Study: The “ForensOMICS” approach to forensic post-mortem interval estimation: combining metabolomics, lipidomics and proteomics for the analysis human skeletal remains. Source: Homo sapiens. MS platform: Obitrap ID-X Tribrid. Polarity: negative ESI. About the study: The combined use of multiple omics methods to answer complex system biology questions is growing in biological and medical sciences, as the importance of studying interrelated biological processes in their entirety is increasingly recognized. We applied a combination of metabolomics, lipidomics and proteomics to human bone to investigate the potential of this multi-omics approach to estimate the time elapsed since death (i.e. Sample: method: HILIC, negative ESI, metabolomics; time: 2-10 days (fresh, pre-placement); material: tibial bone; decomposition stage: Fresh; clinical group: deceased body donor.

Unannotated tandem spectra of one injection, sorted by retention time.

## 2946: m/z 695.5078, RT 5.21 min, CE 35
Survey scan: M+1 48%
Product m/z          RelativeIntensity
-----------------------------------------
83.9898              0.66
84.9210              0.69
127.9723             0.67
152.0284             0.73
159.1653             0.78
234.0921             0.69
251.2319             0.84
323.1187             0.84
325.4037             0.79
362.8866             0.80
436.8737             0.75
519.7350             1.00
672.7692             0.81

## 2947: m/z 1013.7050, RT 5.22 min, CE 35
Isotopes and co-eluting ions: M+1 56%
Product m/z          RelativeIntensity
-----------------------------------------
113.9514             0.60
127.9262             0.59
131.8484             0.68
186.8029             0.72
255.2312             1.00
306.0679             0.81
362.3723             0.89
408.3557             0.84
440.9773             0.82
480.9091             0.85
780.7529             0.87

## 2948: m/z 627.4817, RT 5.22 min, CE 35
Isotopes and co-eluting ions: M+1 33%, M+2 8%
Product m/z          RelativeIntensity
-----------------------------------------
120.9504             1.00
306.0690             0.85
548.5475             0.88
556.2685             1.00

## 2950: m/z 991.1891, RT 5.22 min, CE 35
Product m/z          RelativeIntensity
-----------------------------------------
120.9047             0.26
170.9020             0.38
202.8385             0.41
209.1997             0.37
210.8006             0.39
240.0074             0.37
394.3827             0.40
507.4925             0.39
539.5186             0.43
606.9399             0.45
712.7714             0.40
779.3029             0.41
805.6169             1.00
875.9022             0.41
931.1315             0.45

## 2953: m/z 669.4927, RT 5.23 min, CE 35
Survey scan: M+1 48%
Product m/z          RelativeIntensity
-----------------------------------------
101.9660             0.83
119.0009             1.00
280.2961             0.81
281.2478             0.92
340.7735             0.98
403.1907             0.90
603.4440             0.94

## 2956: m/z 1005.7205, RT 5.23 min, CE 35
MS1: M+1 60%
Product m/z          RelativeIntensity
-----------------------------------------
109.0840             0.27
163.1224             0.44
196.8153             0.39
233.8427             0.47
279.2318             0.90
281.2473             1.00
295.2278             0.62
380.9563             0.46
520.3210             0.47
933.8853             0.50

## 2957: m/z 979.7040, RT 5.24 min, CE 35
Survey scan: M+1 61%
Product m/z          RelativeIntensity
-----------------------------------------
129.8837             0.44
255.2316             1.00
261.7862             0.55
293.2097             0.72
327.4081             0.62
347.0797             0.69
805.5909             0.62
853.3016             0.64

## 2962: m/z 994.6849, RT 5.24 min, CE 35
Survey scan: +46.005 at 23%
Product m/z          RelativeIntensity
-----------------------------------------
108.0214             0.70
121.8849             0.61
131.9842             0.65
187.7991             0.87
293.2108             1.00

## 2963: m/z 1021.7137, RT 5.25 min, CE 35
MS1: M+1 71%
Product m/z          RelativeIntensity
-----------------------------------------
112.9848             0.35
175.0800             0.49
209.9296             0.49
281.2474             1.00
291.0437             0.66
320.2291             0.52
327.8610             0.55
608.7471             0.54
792.4361             0.63
903.0194             0.58

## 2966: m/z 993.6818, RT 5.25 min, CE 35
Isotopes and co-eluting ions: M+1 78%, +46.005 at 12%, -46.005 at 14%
Product m/z          RelativeIntensity
-----------------------------------------
100.9329             0.55
113.9138             0.31
115.9198             0.36
116.0975             0.27
148.0567             0.33
216.2474             0.52
255.2317             1.00
373.3003             0.44
493.7457             0.47
498.5279             0.46
702.3924             0.44
869.2347             0.45
913.2150             0.43
926.7473             0.50
963.5156             0.50
967.1365             0.51
987.7313             0.47
991.4077             0.45

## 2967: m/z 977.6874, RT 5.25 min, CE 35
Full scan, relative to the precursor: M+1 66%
Product m/z          RelativeIntensity
-----------------------------------------
99.8922              0.46
119.9705             0.62
126.8465             0.57
133.0239             0.72
145.1364             0.76
181.9796             0.74
221.0351             0.85
255.2312             0.82
268.2035             0.76
272.9611             0.75
293.2112             0.93
343.9494             0.81
368.3030             0.97
526.3610             0.99
588.2217             1.00
760.5537             0.89
956.8937             0.99

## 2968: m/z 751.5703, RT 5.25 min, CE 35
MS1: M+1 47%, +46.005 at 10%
Product m/z          RelativeIntensity
-----------------------------------------
103.9794             0.04
104.0933             0.04
110.9363             0.04
113.0234             0.07
120.0008             0.05
125.0964             0.08
142.8538             0.05
169.1227             0.07
180.0673             0.07
187.0968             0.08
200.8858             0.06
255.2312             0.12
275.7081             0.07
308.0475             0.07
380.1587             0.07
389.0183             0.06
513.3418             0.07
751.5698             1.00

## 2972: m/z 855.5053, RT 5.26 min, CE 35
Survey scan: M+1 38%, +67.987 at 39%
Product m/z          RelativeIntensity
-----------------------------------------
96.1061              0.34
109.9095             0.33
112.9848             0.86
153.9843             0.44
194.2380             0.48
256.0504             0.60
288.0652             0.59
315.2517             0.58
339.3547             0.66
369.2648             0.58
391.9441             0.57
473.9200             0.62
659.5118             1.00

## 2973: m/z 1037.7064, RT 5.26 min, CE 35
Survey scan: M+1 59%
Product m/z          RelativeIntensity
-----------------------------------------
108.9377             0.79
109.9927             0.47
126.8472             0.54
177.7857             0.67
189.7739             0.67
216.8707             0.77
235.8389             0.91
360.9078             0.93
835.0212             0.98
959.6870             1.00

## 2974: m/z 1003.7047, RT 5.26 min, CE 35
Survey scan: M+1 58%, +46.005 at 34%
Product m/z          RelativeIntensity
-----------------------------------------
120.0605             0.24
136.1396             0.31
194.9184             0.36
281.2466             1.00
295.2274             0.40
367.7444             0.39
498.0853             0.45
553.4497             0.44
819.6848             0.47
859.2785             0.50

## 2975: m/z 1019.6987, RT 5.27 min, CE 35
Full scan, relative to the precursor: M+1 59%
Product m/z          RelativeIntensity
-----------------------------------------
101.9834             0.31
106.9853             0.33
109.0745             0.43
115.9616             0.32
217.1707             0.48
281.0111             0.52
281.2467             1.00
290.3512             0.58
326.7923             0.49
498.5638             0.62
717.9157             0.52
747.1414             0.55

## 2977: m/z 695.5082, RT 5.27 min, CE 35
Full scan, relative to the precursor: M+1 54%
Product m/z          RelativeIntensity
-----------------------------------------
100.9666             0.68
105.0847             0.79
156.1917             0.72
187.8679             1.00
211.9370             0.77
358.3850             0.76
430.3678             0.80

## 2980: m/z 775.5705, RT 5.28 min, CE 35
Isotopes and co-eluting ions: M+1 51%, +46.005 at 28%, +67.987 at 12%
Product m/z          RelativeIntensity
-----------------------------------------
105.0902             0.06
105.9291             0.06
113.1503             0.06
121.9266             0.07
142.9878             0.09
148.1866             0.08
161.8994             0.09
167.1065             0.09
170.0749             0.08
178.0103             0.09
183.1015             0.09
225.8767             0.10
253.2165             0.12
453.3119             0.11
530.6226             0.10
775.5689             1.00

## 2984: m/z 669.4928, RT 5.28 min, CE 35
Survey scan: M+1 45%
Product m/z          RelativeIntensity
-----------------------------------------
82.0272              0.27
180.8053             0.33
255.2317             1.00
293.2109             0.54
629.7183             0.29

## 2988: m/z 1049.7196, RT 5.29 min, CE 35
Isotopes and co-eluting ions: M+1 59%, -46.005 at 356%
Product m/z          RelativeIntensity
-----------------------------------------
112.9849             0.38
115.0467             0.26
115.0516             0.20
162.9932             0.28
182.0085             0.33
279.8759             0.32
495.2414             0.51
805.1830             0.38
915.6598             1.00
959.6870             0.98
1003.7248            0.42

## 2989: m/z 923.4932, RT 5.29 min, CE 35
Product m/z          RelativeIntensity
-----------------------------------------
102.9631             0.30
108.8778             0.31
112.9850             1.00
153.9258             0.42
160.1269             0.40
281.2160             0.58
281.3517             0.52
297.2752             0.55
474.4659             0.57
616.5639             0.51
639.3018             0.56
819.4825             0.53

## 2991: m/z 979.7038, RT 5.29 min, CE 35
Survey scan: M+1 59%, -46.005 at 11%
Product m/z          RelativeIntensity
-----------------------------------------
107.0342             0.45
115.8700             0.52
282.0915             0.83
321.2072             0.84
411.4944             1.00
500.7339             0.81
556.6286             0.84
682.9724             0.87
729.6784             0.79
742.4915             0.80

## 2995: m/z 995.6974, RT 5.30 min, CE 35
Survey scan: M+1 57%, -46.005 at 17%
Product m/z          RelativeIntensity
-----------------------------------------
99.0196              0.20
107.1305             0.23
127.1263             0.28
129.9072             0.33
154.9294             0.34
225.0515             0.35
255.2313             1.00
281.1210             0.42
284.1078             0.46
627.7769             0.49
730.5392             0.46
763.0912             0.41
971.0438             0.42

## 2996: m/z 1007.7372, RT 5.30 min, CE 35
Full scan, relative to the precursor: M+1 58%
Product m/z          RelativeIntensity
-----------------------------------------
115.0525             0.36
143.0837             0.39
143.1507             0.36
147.9826             0.35
151.8629             0.41
212.9497             0.41
252.0190             0.44
281.2468             1.00
292.2891             0.48
422.6963             0.50
544.4819             0.56
920.1299             0.56

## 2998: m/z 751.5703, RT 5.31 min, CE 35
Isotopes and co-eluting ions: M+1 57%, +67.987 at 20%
Product m/z          RelativeIntensity
-----------------------------------------
94.9721              0.06
97.8696              0.06
98.1106              0.05
122.8900             0.08
143.1484             0.11
147.9774             0.10
149.0242             0.08
155.1066             0.10
159.9669             0.10
169.1227             0.17
212.2522             0.10
255.2316             0.24
363.4319             0.11
499.3603             0.17
513.3400             0.13
751.5686             1.00

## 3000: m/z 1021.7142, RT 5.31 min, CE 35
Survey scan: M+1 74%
Product m/z          RelativeIntensity
-----------------------------------------
118.8689             0.39
118.9323             0.35
139.8664             0.34
166.2029             0.40
183.1636             0.45
200.8621             0.50
256.1686             0.50
281.2464             1.00
321.3021             0.56
450.2956             0.51

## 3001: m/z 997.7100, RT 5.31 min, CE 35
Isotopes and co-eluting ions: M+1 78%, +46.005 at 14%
Product m/z          RelativeIntensity
-----------------------------------------
99.0545              0.47
99.0940              0.53
114.0421             0.63
115.1451             0.54
127.9002             0.61
183.2053             0.73
229.2031             0.73
231.2143             0.77
253.2152             0.98
604.5530             0.85
696.2032             1.00
854.2571             0.85

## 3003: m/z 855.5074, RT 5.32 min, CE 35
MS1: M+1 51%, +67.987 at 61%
Product m/z          RelativeIntensity
-----------------------------------------
112.9848             1.00
120.0025             0.14
177.1410             0.21
180.9716             0.24
185.2233             0.23
448.3617             0.22
467.9047             0.21
588.2439             0.31
659.5099             0.63

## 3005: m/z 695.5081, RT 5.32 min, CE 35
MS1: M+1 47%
Product m/z          RelativeIntensity
-----------------------------------------
94.9960              0.51
154.1015             0.45
189.8511             0.46
238.8837             0.46
281.2476             1.00
293.2098             0.57
320.2723             0.44
404.8218             0.44
529.8613             0.43
530.6928             0.48
549.9689             0.47
561.7552             0.40

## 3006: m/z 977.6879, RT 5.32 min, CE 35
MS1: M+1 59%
Product m/z          RelativeIntensity
-----------------------------------------
104.0938             0.45
111.9355             0.53
166.9184             0.72
255.2314             1.00
264.2120             0.76
444.6750             0.80
446.4311             0.82
751.5892             0.85
910.3030             0.93

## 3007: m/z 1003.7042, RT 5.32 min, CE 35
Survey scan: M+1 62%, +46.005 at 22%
Product m/z          RelativeIntensity
-----------------------------------------
130.1035             0.40
165.1034             0.53
189.0051             0.57
191.9844             0.50
218.8576             0.53
281.2478             1.00
468.2814             0.62
502.8470             0.58
699.3735             0.60
747.2615             0.61
785.0362             0.61
967.2827             0.69

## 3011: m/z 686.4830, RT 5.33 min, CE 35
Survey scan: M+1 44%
Product m/z          RelativeIntensity
-----------------------------------------
103.8979             0.21
267.9964             0.23
326.9243             0.23
490.9356             0.23
508.3243             1.00
640.4202             0.59

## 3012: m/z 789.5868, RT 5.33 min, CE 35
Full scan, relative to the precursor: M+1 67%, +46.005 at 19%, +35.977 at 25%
Product m/z          RelativeIntensity
-----------------------------------------
96.9481              0.06
111.0812             0.09
112.9847             0.10
117.1396             0.07
122.0445             0.08
124.1364             0.08
169.1718             0.09
181.1227             0.11
253.2158             0.14
270.1787             0.12
279.2319             0.12
281.2465             0.15
295.2253             0.14
354.9177             0.09
381.4070             0.12
789.5855             1.00

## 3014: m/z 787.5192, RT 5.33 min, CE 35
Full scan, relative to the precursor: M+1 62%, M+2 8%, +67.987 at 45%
Product m/z          RelativeIntensity
-----------------------------------------
90.9267              0.05
112.9849             1.00
122.0450             0.08
131.0158             0.08
186.8762             0.12
189.9103             0.09
214.0335             0.11
223.1438             0.11
417.3851             0.13
420.7639             0.12
427.3072             0.11
659.5107             0.40
728.9193             0.13

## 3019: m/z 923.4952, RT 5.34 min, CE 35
Product m/z          RelativeIntensity
-----------------------------------------
95.9911              0.43
112.9848             1.00
122.1403             0.51
140.0053             0.57
200.8205             0.68
229.0759             0.74
267.1152             0.78
300.7980             0.82
312.8552             0.82
635.8925             0.91
669.6336             0.84
681.5092             0.91

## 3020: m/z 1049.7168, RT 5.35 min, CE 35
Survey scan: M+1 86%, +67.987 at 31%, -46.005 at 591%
Product m/z          RelativeIntensity
-----------------------------------------
160.8143             0.40
161.0996             0.39
183.8596             0.45
442.1485             0.55
915.6629             1.00
933.3350             0.55
959.6867             0.96

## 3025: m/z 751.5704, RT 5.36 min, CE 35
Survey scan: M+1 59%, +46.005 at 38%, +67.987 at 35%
Product m/z          RelativeIntensity
-----------------------------------------
93.0435              0.09
95.9044              0.07
97.0322              0.08
103.9545             0.08
111.0623             0.10
155.8288             0.12
158.9059             0.15
180.1498             0.12
232.2905             0.16
255.2316             0.20
359.0981             0.17
385.0250             0.16
650.6315             0.19
751.5696             1.00

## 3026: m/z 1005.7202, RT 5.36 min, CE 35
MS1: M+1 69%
Product m/z          RelativeIntensity
-----------------------------------------
121.0026             0.54
126.1337             0.60
134.9808             0.68
139.1576             0.60
144.9186             0.58
149.9045             0.73
159.1718             0.66
161.1854             0.68
169.8463             0.75
183.2134             0.71
186.1621             0.77
209.8506             0.70
246.9878             0.75
281.0397             0.72
329.1394             0.75
379.1936             0.97
402.1405             0.88
402.2665             0.84
446.3394             1.00
632.2713             0.83

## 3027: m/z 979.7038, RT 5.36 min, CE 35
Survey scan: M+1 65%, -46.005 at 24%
Product m/z          RelativeIntensity
-----------------------------------------
100.0753             0.42
109.0590             0.46
127.0453             0.54
151.9016             0.55
159.9169             0.70
207.2410             0.72
255.2314             1.00
281.2479             0.89
373.2272             0.64
434.7453             0.83
538.7473             0.88
553.6183             0.77
562.0624             0.80
646.5477             0.92
800.7153             0.81
959.7051             0.78
968.6802             0.71

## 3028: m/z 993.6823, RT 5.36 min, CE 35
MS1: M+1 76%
Product m/z          RelativeIntensity
-----------------------------------------
99.0491              0.27
126.1069             0.35
144.8270             0.41
148.0270             0.45
158.8015             0.36
162.8409             0.40
208.9509             0.43
253.2162             1.00
255.2316             0.91
281.2468             0.45
317.2261             0.45
318.6750             0.48
429.0529             0.47
443.0616             0.49
447.2630             0.41
451.3835             0.46
462.1237             0.45
489.9361             0.55
536.2525             0.46
725.8112             0.48
810.5621             0.54

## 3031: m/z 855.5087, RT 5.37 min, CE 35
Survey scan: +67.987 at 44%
Product m/z          RelativeIntensity
-----------------------------------------
90.1171              0.40
112.9851             1.00
115.0288             0.55
171.9545             0.60
231.0824             0.55
272.3111             0.93
509.7352             0.80
558.1580             0.81

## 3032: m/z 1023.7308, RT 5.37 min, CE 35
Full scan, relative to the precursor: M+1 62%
Product m/z          RelativeIntensity
-----------------------------------------
104.1423             0.37
106.9701             0.33
108.9106             0.29
110.9193             0.31
114.8565             0.33
115.0175             0.40
136.9099             0.38
209.0096             0.47
237.8299             0.57
281.2473             1.00
370.1384             0.53
385.1448             0.57
478.9508             0.57
570.8558             0.62
668.3706             0.55
695.9095             0.57
810.5342             0.58
907.2899             0.72
938.4341             0.65

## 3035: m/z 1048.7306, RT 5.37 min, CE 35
Product m/z          RelativeIntensity
-----------------------------------------
104.1201             0.50
112.9849             0.54
126.9590             0.79
181.8571             0.75
204.8495             0.71
233.2937             0.81
240.9529             0.92
241.7560             0.84
357.3795             1.00
840.0355             0.98
951.7261             0.89

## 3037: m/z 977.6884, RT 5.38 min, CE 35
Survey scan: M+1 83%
Product m/z          RelativeIntensity
-----------------------------------------
106.0466             0.51
146.1012             0.58
148.9498             0.60
149.1771             0.65
158.9751             0.87
167.9926             0.76
192.1526             0.68
213.2366             0.80
224.2437             0.76
246.8933             0.82
255.2306             1.00
281.2456             0.98
377.1903             0.83
874.9398             0.98

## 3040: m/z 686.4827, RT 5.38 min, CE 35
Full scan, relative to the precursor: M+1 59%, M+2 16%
Product m/z          RelativeIntensity
-----------------------------------------
103.1316             0.21
111.0505             0.19
124.1615             0.22
139.1074             0.22
150.1506             0.25
171.9672             0.26
382.0685             0.20
462.2851             0.31
508.3259             1.00
566.7866             0.23
640.4238             0.71

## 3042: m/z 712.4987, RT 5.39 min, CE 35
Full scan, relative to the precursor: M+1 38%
Product m/z          RelativeIntensity
-----------------------------------------
140.1368             0.80
180.9808             1.00
212.8799             0.87
249.1373             0.92
252.9060             0.84
702.3923             0.91

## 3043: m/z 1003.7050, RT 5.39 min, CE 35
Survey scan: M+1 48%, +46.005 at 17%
Product m/z          RelativeIntensity
-----------------------------------------
119.9273             0.43
203.0850             0.56
240.9990             0.61
281.2468             1.00
283.6978             0.75
293.2107             0.83
295.2269             0.94
481.3623             0.64
485.5793             0.64
521.9048             0.64
598.5560             0.61
608.7947             0.71
672.8004             0.67
817.3411             0.65
869.1353             0.65

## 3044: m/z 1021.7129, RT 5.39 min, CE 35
Product m/z          RelativeIntensity
-----------------------------------------
114.0688             0.31
144.9089             0.40
222.8667             0.52
281.2469             1.00
295.2260             0.67
342.0164             0.47
627.2645             0.53

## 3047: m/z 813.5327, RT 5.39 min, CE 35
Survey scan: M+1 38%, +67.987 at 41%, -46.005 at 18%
Product m/z          RelativeIntensity
-----------------------------------------
100.9330             0.35
112.9850             1.00
115.8589             0.23
124.9836             0.23
149.1645             0.24
197.0685             0.30
223.9263             0.29
373.6567             0.34
390.1547             0.32
539.2532             0.33
558.3201             0.33
685.5293             0.34
752.8892             0.38

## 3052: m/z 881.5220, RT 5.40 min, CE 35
Product m/z          RelativeIntensity
-----------------------------------------
99.9024              0.20
112.9849             1.00
113.0598             0.20
146.8147             0.32
180.8328             0.35
204.8016             0.35
313.3217             0.28
333.0535             0.31
618.5724             0.40
623.7704             0.37
685.5280             0.50
859.7389             0.44

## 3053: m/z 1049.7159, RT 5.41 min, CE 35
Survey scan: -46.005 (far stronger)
Product m/z          RelativeIntensity
-----------------------------------------
101.9044             0.54
106.0365             0.54
114.9603             0.56
202.1165             0.92
931.5196             1.00
